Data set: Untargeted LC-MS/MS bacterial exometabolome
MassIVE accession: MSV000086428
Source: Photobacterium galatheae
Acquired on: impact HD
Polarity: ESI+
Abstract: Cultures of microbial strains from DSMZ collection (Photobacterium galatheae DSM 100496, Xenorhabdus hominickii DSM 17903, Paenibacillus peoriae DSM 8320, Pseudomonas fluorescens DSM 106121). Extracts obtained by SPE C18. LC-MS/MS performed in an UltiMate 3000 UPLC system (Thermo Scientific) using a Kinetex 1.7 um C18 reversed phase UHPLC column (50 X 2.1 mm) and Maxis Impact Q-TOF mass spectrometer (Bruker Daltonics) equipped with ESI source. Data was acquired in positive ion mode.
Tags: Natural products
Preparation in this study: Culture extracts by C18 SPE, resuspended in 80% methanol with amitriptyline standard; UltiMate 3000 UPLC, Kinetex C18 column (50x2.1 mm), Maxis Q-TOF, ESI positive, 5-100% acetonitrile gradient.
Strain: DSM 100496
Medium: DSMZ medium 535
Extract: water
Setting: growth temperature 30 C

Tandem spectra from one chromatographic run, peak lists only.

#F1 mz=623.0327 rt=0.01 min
-----
{393.9604, 16}
{413.9677, 12}
{415.9644, 11}
{455.9807, 14}
{475.9869, 20}
{477.9834, 33}
{540.0026, 77}
{541.0052, 9}
{558.0143, 26}
{623.0317, 100}
-----

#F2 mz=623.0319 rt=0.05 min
-----
{393.9619, 14}
{413.9684, 10}
{415.9635, 11}
{455.9811, 12}
{475.9881, 15}
{477.9836, 27}
{540.0032, 76}
{541.0057, 11}
{558.0151, 25}
{623.0322, 100}
-----

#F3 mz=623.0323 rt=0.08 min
-----
{393.9609, 14}
{413.9684, 9}
{415.9643, 9}
{455.9798, 14}
{475.9884, 13}
{477.9846, 30}
{540.0032, 74}
{541.0049, 11}
{558.0138, 28}
{623.0318, 100}
-----

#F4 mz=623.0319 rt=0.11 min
-----
{393.9604, 15}
{413.9684, 8}
{415.9666, 9}
{455.9806, 12}
{475.9883, 16}
{477.9830, 27}
{540.0032, 73}
{541.0043, 8}
{558.0160, 24}
{623.0323, 100}
-----

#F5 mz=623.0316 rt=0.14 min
-----
{393.9612, 11}
{413.9683, 8}
{415.9636, 9}
{455.9810, 12}
{475.9867, 15}
{477.9836, 26}
{540.0027, 77}
{541.0051, 7}
{558.0141, 27}
{623.0317, 100}
-----

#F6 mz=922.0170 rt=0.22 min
-----
{96.8752, 9}
{130.0501, 9}
{147.0788, 36}
{169.0641, 20}
{185.0397, 8}
{191.0497, 100}
{192.0528, 7}
{207.0233, 31}
{331.1320, 8}
{922.0211, 18}
-----

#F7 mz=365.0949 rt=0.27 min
-----
{96.8780, 14}
{112.8553, 7}
{162.0197, 16}
{164.8981, 6}
{177.9966, 7}
{185.0153, 27}
{191.0495, 51}
{193.9931, 5}
{203.0271, 100}
{365.0966, 54}
-----

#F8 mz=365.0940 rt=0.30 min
-----
{158.9814, 3}
{162.0182, 12}
{164.8990, 7}
{177.9910, 3}
{185.0139, 25}
{191.0500, 24}
{193.9950, 14}
{203.0267, 100}
{204.0298, 4}
{365.0952, 58}
-----

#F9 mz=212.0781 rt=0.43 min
-----
{70.0137, 6}
{86.0496, 38}
{87.0532, 2}
{125.0326, 100}
{126.0355, 7}
{132.0648, 21}
{133.0697, 2}
{153.0328, 11}
{195.0495, 13}
-----

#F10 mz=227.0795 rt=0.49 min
-----
{70.0141, 23}
{83.9971, 100}
{84.0337, 6}
{85.0028, 8}
{86.0496, 9}
{110.0292, 6}
{116.0302, 67}
{117.0315, 6}
{141.0302, 7}
{184.0802, 8}
-----

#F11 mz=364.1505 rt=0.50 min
-----
{70.0143, 22}
{83.9974, 10}
{110.0298, 55}
{156.0440, 100}
{181.0684, 95}
{187.0804, 9}
{191.0543, 13}
{209.0673, 20}
{235.0957, 11}
{364.1503, 37}
-----

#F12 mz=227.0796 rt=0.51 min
-----
{70.0141, 33}
{83.9970, 100}
{86.0484, 4}
{116.0305, 75}
{125.0333, 7}
{181.0678, 16}
{184.0773, 5}
{209.0682, 7}
{209.1040, 5}
{227.0793, 5}
-----

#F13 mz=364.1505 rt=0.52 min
-----
{70.0138, 20}
{83.9966, 9}
{110.0297, 54}
{156.0443, 100}
{181.0680, 80}
{182.0715, 9}
{209.0677, 21}
{235.0962, 11}
{253.1081, 10}
{364.1504, 35}
-----

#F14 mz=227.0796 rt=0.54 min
-----
{70.0137, 28}
{83.9970, 100}
{85.0007, 3}
{116.0303, 68}
{125.0331, 6}
{149.0311, 3}
{181.0693, 9}
{181.1050, 3}
{209.1041, 3}
{227.0784, 4}
-----

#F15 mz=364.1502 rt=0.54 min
-----
{70.0140, 29}
{83.9968, 12}
{110.0298, 59}
{156.0441, 100}
{181.0682, 98}
{182.0714, 13}
{191.0545, 13}
{209.0671, 24}
{235.0959, 9}
{364.1499, 38}
-----

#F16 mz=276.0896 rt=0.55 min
-----
{83.9972, 15}
{84.0336, 8}
{96.0000, 22}
{98.0156, 18}
{126.0168, 21}
{138.0190, 100}
{139.0226, 7}
{144.0306, 56}
{145.0367, 8}
{194.0547, 8}
-----

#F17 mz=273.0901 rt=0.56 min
-----
{83.9973, 32}
{95.9991, 10}
{98.0163, 58}
{116.0298, 15}
{126.0176, 13}
{138.0193, 59}
{144.0308, 100}
{145.0358, 7}
{162.0444, 6}
{194.0535, 6}
-----

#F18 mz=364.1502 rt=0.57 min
-----
{70.0139, 28}
{83.9969, 17}
{110.0297, 64}
{156.0440, 100}
{157.0473, 10}
{181.0681, 97}
{182.0708, 10}
{209.0662, 23}
{235.0972, 10}
{364.1506, 32}
-----

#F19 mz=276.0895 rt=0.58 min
-----
{83.9967, 11}
{96.0000, 19}
{98.0153, 17}
{108.9881, 8}
{126.0168, 23}
{130.0126, 8}
{138.0190, 100}
{139.0215, 8}
{144.0308, 54}
{145.0335, 9}
-----

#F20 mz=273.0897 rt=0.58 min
-----
{83.9971, 30}
{84.0349, 5}
{96.0002, 13}
{98.0162, 58}
{116.0311, 16}
{126.0174, 15}
{138.0188, 56}
{144.0307, 100}
{145.0342, 8}
{162.0454, 9}
-----

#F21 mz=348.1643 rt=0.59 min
-----
{86.0499, 100}
{120.0261, 42}
{136.0246, 43}
{144.0309, 74}
{164.0751, 34}
{212.1049, 30}
{217.0579, 64}
{230.1162, 59}
{235.0711, 50}
{267.1150, 61}
-----

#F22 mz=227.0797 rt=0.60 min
-----
{70.0142, 39}
{83.9968, 100}
{85.0015, 5}
{107.0191, 4}
{116.0305, 68}
{125.0341, 4}
{133.0497, 3}
{138.9956, 16}
{181.0676, 8}
{227.0771, 4}
-----

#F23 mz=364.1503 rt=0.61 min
-----
{70.0137, 22}
{83.9975, 13}
{110.0298, 55}
{156.0440, 100}
{181.0684, 87}
{191.0537, 10}
{209.0670, 20}
{230.1153, 14}
{281.1329, 10}
{364.1504, 33}
-----

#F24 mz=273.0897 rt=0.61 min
-----
{83.9975, 25}
{96.0004, 13}
{98.0162, 61}
{108.9871, 7}
{116.0295, 12}
{126.0186, 19}
{138.0192, 66}
{144.0310, 100}
{145.0328, 7}
{162.0444, 6}
-----

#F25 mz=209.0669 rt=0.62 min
-----
{91.0087, 11}
{94.0202, 22}
{118.0253, 72}
{119.0290, 8}
{120.0057, 42}
{132.0077, 34}
{136.0398, 21}
{146.0256, 100}
{147.0276, 8}
{174.0238, 21}
-----

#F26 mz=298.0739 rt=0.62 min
-----
{110.0298, 11}
{120.0413, 44}
{123.0049, 23}
{136.0395, 100}
{137.0426, 16}
{147.0098, 17}
{165.0246, 34}
{166.0560, 27}
{226.0453, 18}
{298.0733, 11}
-----

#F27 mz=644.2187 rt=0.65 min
-----
{102.0123, 39}
{229.0965, 59}
{254.0934, 100}
{264.0790, 92}
{282.0911, 86}
{300.1021, 44}
{393.1319, 70}
{411.1428, 83}
{528.2270, 36}
{546.2386, 37}
-----

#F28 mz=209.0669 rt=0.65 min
-----
{91.0089, 14}
{94.0203, 18}
{110.0299, 6}
{118.0252, 61}
{120.0051, 52}
{132.0072, 29}
{136.0400, 20}
{146.0258, 100}
{147.0288, 6}
{174.0245, 20}
-----

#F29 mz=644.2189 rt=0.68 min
-----
{102.0118, 53}
{229.0951, 62}
{254.0934, 100}
{264.0787, 93}
{282.0909, 88}
{310.0884, 45}
{367.1149, 40}
{393.1313, 66}
{411.1431, 90}
{546.2375, 48}
-----

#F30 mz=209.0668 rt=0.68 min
-----
{92.0036, 8}
{94.0206, 15}
{118.0251, 47}
{119.0274, 6}
{120.0046, 39}
{128.0112, 7}
{132.0070, 19}
{136.0402, 18}
{146.0256, 100}
{174.0258, 13}
-----

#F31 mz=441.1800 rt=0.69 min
-----
{120.0414, 44}
{126.0165, 22}
{138.0190, 100}
{139.0224, 10}
{144.0306, 34}
{166.0551, 36}
{168.0344, 31}
{186.0480, 33}
{276.0900, 36}
{277.0944, 5}
-----

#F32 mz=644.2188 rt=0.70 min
-----
{102.0117, 34}
{229.0957, 54}
{254.0943, 100}
{264.0789, 81}
{282.0907, 75}
{300.1031, 34}
{310.0893, 27}
{393.1312, 63}
{411.1413, 65}
{546.2381, 37}
-----

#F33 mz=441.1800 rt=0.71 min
-----
{98.0156, 6}
{120.0413, 40}
{126.0161, 20}
{138.0191, 100}
{144.0304, 32}
{166.0550, 35}
{168.0348, 31}
{186.0480, 33}
{227.0794, 6}
{276.0904, 28}
-----

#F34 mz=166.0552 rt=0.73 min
-----
{79.0055, 4}
{91.0088, 6}
{93.0245, 7}
{103.0113, 78}
{104.0148, 7}
{105.0027, 4}
{107.0069, 2}
{119.0331, 2}
{120.0415, 100}
{121.0448, 10}
-----

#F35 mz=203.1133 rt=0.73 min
-----
{86.0497, 100}
{98.9318, 8}
{100.0320, 9}
{116.9452, 12}
{132.0645, 31}
{136.9972, 7}
{138.0901, 16}
{156.1056, 61}
{157.1075, 11}
{187.0695, 12}
-----

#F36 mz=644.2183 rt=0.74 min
-----
{102.0121, 49}
{181.0312, 38}
{229.0947, 57}
{254.0933, 100}
{264.0787, 83}
{282.0902, 71}
{300.1030, 49}
{393.1310, 68}
{411.1417, 78}
{546.2383, 47}
-----

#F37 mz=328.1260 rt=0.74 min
-----
{120.0418, 86}
{132.0437, 84}
{144.0451, 18}
{161.0360, 24}
{162.0600, 17}
{166.0554, 26}
{246.0922, 29}
{264.1039, 100}
{292.1013, 48}
{310.1134, 35}
-----

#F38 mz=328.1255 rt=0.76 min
-----
{120.0415, 83}
{132.0437, 78}
{144.0452, 18}
{161.0363, 21}
{162.0592, 19}
{166.0553, 30}
{246.0910, 29}
{264.1039, 100}
{292.1013, 58}
{310.1140, 31}
-----

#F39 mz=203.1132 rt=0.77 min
-----
{70.0140, 13}
{86.0489, 60}
{99.9356, 9}
{100.0328, 13}
{103.0118, 7}
{114.0510, 14}
{132.0661, 15}
{156.1050, 100}
{157.1100, 9}
{187.0698, 13}
-----

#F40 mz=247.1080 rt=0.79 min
-----
{73.9735, 41}
{84.0336, 16}
{86.0497, 100}
{109.9822, 19}
{110.0298, 21}
{120.0428, 33}
{139.0158, 35}
{141.0674, 17}
{181.0333, 17}
{201.0964, 18}
-----

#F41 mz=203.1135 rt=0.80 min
-----
{70.0145, 7}
{82.0197, 7}
{86.0492, 41}
{100.0327, 20}
{114.0539, 11}
{132.0653, 10}
{138.0903, 9}
{146.0366, 8}
{156.1049, 100}
{157.1066, 7}
-----

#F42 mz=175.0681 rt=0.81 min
-----
{108.0256, 23}
{121.0369, 15}
{125.0318, 24}
{131.0218, 20}
{133.0256, 9}
{148.0528, 38}
{150.9372, 7}
{155.9784, 10}
{158.0383, 22}
{175.0682, 100}
-----

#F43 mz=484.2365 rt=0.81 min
-----
{116.0301, 25}
{129.0646, 100}
{195.0853, 13}
{222.0991, 20}
{227.0800, 49}
{240.1133, 69}
{286.1224, 19}
{351.1548, 29}
{369.1656, 69}
{484.2347, 17}
-----

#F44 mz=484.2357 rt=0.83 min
-----
{84.0333, 12}
{116.0305, 32}
{129.0645, 100}
{222.1012, 19}
{227.0795, 48}
{240.1128, 64}
{286.1225, 19}
{351.1545, 26}
{369.1655, 59}
{484.2361, 17}
-----

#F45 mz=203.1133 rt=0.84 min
-----
{82.0172, 10}
{86.0496, 55}
{96.0370, 8}
{98.9324, 13}
{100.0321, 12}
{114.0493, 12}
{116.9464, 12}
{132.0660, 31}
{156.1059, 100}
{157.1093, 9}
-----

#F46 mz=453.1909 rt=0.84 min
-----
{83.9970, 9}
{102.0113, 3}
{116.0302, 45}
{130.0119, 4}
{181.0681, 17}
{209.0663, 26}
{210.0685, 3}
{227.0794, 100}
{228.0823, 14}
{372.1446, 4}
-----

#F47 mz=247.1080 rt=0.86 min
-----
{73.9744, 36}
{83.9971, 19}
{86.0498, 100}
{87.0515, 15}
{109.9819, 17}
{132.0648, 23}
{139.0145, 30}
{141.0662, 16}
{155.0851, 26}
{201.0994, 26}
-----

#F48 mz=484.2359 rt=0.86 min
-----
{116.0308, 26}
{129.0647, 100}
{195.0862, 13}
{222.0988, 21}
{227.0795, 45}
{240.1128, 61}
{286.1228, 18}
{351.1545, 27}
{369.1664, 58}
{484.2369, 13}
-----

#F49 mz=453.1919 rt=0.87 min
-----
{70.0144, 3}
{83.9973, 10}
{102.0121, 5}
{116.0303, 41}
{181.0679, 19}
{209.0669, 37}
{210.0705, 4}
{227.0793, 100}
{228.0824, 17}
{372.1471, 4}
-----

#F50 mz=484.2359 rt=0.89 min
-----
{116.0305, 29}
{129.0647, 100}
{222.1003, 22}
{227.0795, 38}
{240.1127, 61}
{286.1219, 17}
{351.1549, 26}
{369.1658, 64}
{370.1688, 14}
{484.2387, 14}
-----

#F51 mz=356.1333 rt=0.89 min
-----
{70.0136, 41}
{83.9974, 62}
{84.0332, 22}
{116.0304, 100}
{129.0642, 84}
{130.0129, 54}
{181.0689, 97}
{195.0502, 23}
{209.0670, 42}
{227.0792, 33}
-----

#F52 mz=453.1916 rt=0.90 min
-----
{70.0141, 3}
{83.9966, 8}
{102.0121, 3}
{116.0305, 40}
{130.0121, 3}
{181.0686, 22}
{209.0665, 36}
{210.0709, 5}
{227.0798, 100}
{228.0825, 14}
-----

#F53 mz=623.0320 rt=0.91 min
-----
{331.9424, 9}
{393.9599, 15}
{413.9679, 12}
{415.9673, 9}
{455.9820, 11}
{475.9883, 13}
{477.9834, 27}
{540.0032, 69}
{558.0134, 26}
{623.0322, 100}
-----

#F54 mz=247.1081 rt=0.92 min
-----
{69.9767, 12}
{73.9741, 32}
{86.0502, 100}
{111.0139, 17}
{132.0641, 25}
{139.0143, 22}
{141.0661, 13}
{155.0847, 21}
{181.0311, 12}
{201.0973, 14}
-----

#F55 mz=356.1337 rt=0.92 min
-----
{70.0141, 24}
{83.9969, 58}
{102.0116, 28}
{116.0307, 100}
{129.0643, 49}
{130.0117, 34}
{167.0502, 30}
{181.0683, 75}
{209.0668, 32}
{227.0789, 22}
-----

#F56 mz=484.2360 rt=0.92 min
-----
{116.0303, 22}
{129.0647, 100}
{195.0862, 12}
{222.0997, 16}
{227.0798, 31}
{240.1127, 50}
{286.1234, 17}
{351.1538, 21}
{369.1669, 48}
{484.2383, 10}
-----

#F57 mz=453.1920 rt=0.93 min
-----
{83.9979, 9}
{102.0120, 4}
{116.0304, 36}
{148.0269, 5}
{181.0681, 24}
{209.0665, 51}
{210.0706, 7}
{227.0797, 100}
{228.0821, 13}
{372.1463, 5}
-----

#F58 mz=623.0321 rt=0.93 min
-----
{393.9609, 13}
{413.9695, 8}
{415.9627, 9}
{455.9814, 10}
{475.9890, 14}
{477.9840, 27}
{540.0025, 67}
{541.0043, 7}
{558.0148, 25}
{623.0319, 100}
-----

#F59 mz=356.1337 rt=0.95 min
-----
{70.0135, 29}
{83.9968, 54}
{102.0115, 27}
{116.0306, 100}
{129.0652, 32}
{130.0127, 33}
{167.0508, 19}
{181.0682, 61}
{183.0848, 19}
{209.0661, 17}
-----

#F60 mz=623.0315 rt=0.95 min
-----
{393.9595, 14}
{413.9663, 10}
{415.9650, 8}
{455.9794, 14}
{475.9883, 15}
{477.9850, 29}
{540.0029, 81}
{541.0068, 11}
{558.0137, 29}
{623.0320, 100}
-----
